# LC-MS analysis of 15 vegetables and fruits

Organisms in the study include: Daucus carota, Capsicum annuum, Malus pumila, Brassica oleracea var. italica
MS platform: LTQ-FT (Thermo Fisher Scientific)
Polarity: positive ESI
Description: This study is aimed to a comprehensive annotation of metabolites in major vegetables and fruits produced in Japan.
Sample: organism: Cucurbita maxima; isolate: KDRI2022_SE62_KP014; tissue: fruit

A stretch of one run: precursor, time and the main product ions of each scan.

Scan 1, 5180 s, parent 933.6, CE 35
m/z: 771.5; 609.5; 753.5; 607.3; 735.3; 897.5; 651.2; 633.5; 591.3; 621.3; 915.1
RelativeIntensity: 100; 58; 14; 11; 9; 6; 5; 4; 4; 4; 4

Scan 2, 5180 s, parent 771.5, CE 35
m/z: 609.5; 753.5; 591.4; 717.4
RelativeIntensity: 100; 6; 6; 3

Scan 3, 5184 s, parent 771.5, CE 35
m/z: 609.6; 753.4; 591.5; 717.6; 735.7; 607.4; 517.5
RelativeIntensity: 100; 7; 7; 5; 4; 4; 3

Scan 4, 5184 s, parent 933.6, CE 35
m/z: 771.5; 609.6; 753.3; 607.5; 735.6; 915.6; 897.4; 783.5; 399.4; 717.6; 861.3; 879.5; 405.5; 873.6
RelativeIntensity: 100; 75; 12; 12; 10; 8; 5; 5; 5; 5; 4; 3; 3; 3

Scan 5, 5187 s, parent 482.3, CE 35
m/z: 464.2; 341.3; 340.5; 463.5; 339.5; 420.1; 465.2; 351.5; 462.4
RelativeIntensity: 100; 45; 22; 20; 9; 5; 5; 3; 3

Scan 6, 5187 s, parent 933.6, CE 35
m/z: 771.4; 609.5; 753.6; 717.4; 915.6; 517.5; 569.6; 772.0; 634.0; 621.5; 591.6; 746.4; 617.8; 523.5; 735.7; 395.3
RelativeIntensity: 100; 86; 16; 11; 10; 7; 5; 4; 4; 4; 4; 3; 3; 3; 3; 3

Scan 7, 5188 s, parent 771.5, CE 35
m/z: 609.6; 735.6; 591.5; 753.7; 535.5; 607.7
RelativeIntensity: 100; 8; 7; 5; 4; 3

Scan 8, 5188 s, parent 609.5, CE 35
m/z: 591.4; 517.3; 550.3; 573.4; 535.5; 537.3; 551.4; 609.3; 549.4; 553.4; 592.5; 417.3; 536.3; 499.0; 521.3; 227.1; 555.4; 393.5
RelativeIntensity: 100; 33; 21; 18; 18; 12; 9; 9; 8; 7; 7; 6; 5; 5; 5; 5; 5; 5

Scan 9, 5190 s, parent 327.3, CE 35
m/z: 310.2; 250.2; 214.1; 281.9; 292.3; 128.9
RelativeIntensity: 100; 8; 6; 4; 4; 3

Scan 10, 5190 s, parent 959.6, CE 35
m/z: 480.2; 401.4; 333.4; 745.6; 854.3; 703.4; 941.3; 311.1; 675.6; 712.9; 589.6
RelativeIntensity: 100; 64; 49; 49; 41; 38; 21; 17; 14; 12; 12

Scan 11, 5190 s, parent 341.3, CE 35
m/z: 325.2; 307.3; 221.1; 263.0; 203.1
RelativeIntensity: 100; 8; 6; 5; 3

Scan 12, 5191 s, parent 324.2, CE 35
m/z: 268.1
RelativeIntensity: 100
